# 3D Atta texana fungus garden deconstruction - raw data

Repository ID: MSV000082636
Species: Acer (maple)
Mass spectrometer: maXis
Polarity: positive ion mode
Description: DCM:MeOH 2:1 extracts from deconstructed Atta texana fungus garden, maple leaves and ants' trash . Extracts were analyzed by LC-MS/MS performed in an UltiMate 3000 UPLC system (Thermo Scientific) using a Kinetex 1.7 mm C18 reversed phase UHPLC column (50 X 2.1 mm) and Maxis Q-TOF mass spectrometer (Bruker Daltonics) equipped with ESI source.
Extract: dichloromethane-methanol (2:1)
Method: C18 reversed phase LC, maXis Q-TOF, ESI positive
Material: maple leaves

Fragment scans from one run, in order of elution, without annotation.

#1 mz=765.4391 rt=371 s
184.0724 5
267.1573 2
269.1371 3
335.2610 2
487.2161 11
488.2180 2
519.2960 13
520.2897 3
607.2516 3
721.4131 2
747.4281 7
748.4272 3
763.4260 3
765.4402 100

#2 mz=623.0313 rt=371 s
289.9440 7
331.9527 10
351.9617 9
393.9707 24
413.9760 14
415.9715 11
455.9871 20
457.9841 6
475.9932 22
477.9883 36
540.0060 100
541.0079 10
558.0165 30
623.0314 88

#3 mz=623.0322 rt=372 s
289.9423 7
331.9515 9
351.9615 14
393.9684 27
413.9777 15
415.9713 14
455.9860 21
457.9827 10
475.9938 19
477.9877 46
540.0053 100
541.0082 13
558.0170 36
623.0309 97

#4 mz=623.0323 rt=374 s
289.9435 7
331.9523 11
351.9625 8
393.9698 25
413.9764 14
415.9729 13
455.9865 22
457.9846 10
475.9941 22
477.9898 41
540.0059 98
541.0083 12
558.0148 33
623.0322 100

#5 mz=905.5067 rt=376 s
167.0571 6
239.0914 5
267.1534 5
284.1508 5
313.2690 7
335.2568 24
411.1577 5
427.1858 5
629.2459 6
649.2661 8
687.4111 5
889.4474 6
903.4855 12
905.5083 100

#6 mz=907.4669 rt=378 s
133.0848 8
184.0684 5
239.0938 6
299.0630 5
335.2620 6
359.0329 5
405.2523 4
427.1973 6
629.2355 5
681.3281 5
889.4489 6
904.4889 6
905.4926 13
907.4656 100

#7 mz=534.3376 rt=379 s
133.0845 14
177.1137 23
184.0734 15
221.1337 7
283.1800 10
293.1718 5
362.1613 12
363.1636 15
365.1656 5
463.2661 13
474.2806 13
507.2742 8
531.3366 9
534.3367 100

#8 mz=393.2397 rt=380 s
96.0575 6
98.9854 9
129.0687 6
145.1009 7
155.0112 100
172.9928 5
174.1025 8
177.1145 10
179.0774 5
179.1091 5
195.1078 9
213.1650 6
233.1514 7
254.1105 6

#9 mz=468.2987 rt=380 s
133.0858 16
153.0179 4
163.1129 2
166.0969 2
175.1047 2
177.1124 13
188.1051 4
219.1021 2
221.1401 3
253.1414 2
283.1836 3
309.1922 2
331.1709 3
468.2976 100

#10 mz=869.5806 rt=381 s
133.0853 1
134.0886 1
184.0737 1
335.2580 2
337.2697 1
489.3561 1
515.3708 1
869.5813 100

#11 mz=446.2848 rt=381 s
133.0862 24
134.0908 3
173.0732 3
177.1125 22
185.1322 4
191.1782 3
192.1852 4
221.1333 5
265.1622 3
336.1557 4
375.2090 3
419.2166 3
437.2401 9
446.2845 100

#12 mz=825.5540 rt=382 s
133.0859 1
177.1135 1
184.0728 1
189.1118 1
227.1275 1
245.1378 2
313.2743 2
483.3701 1
825.5540 100
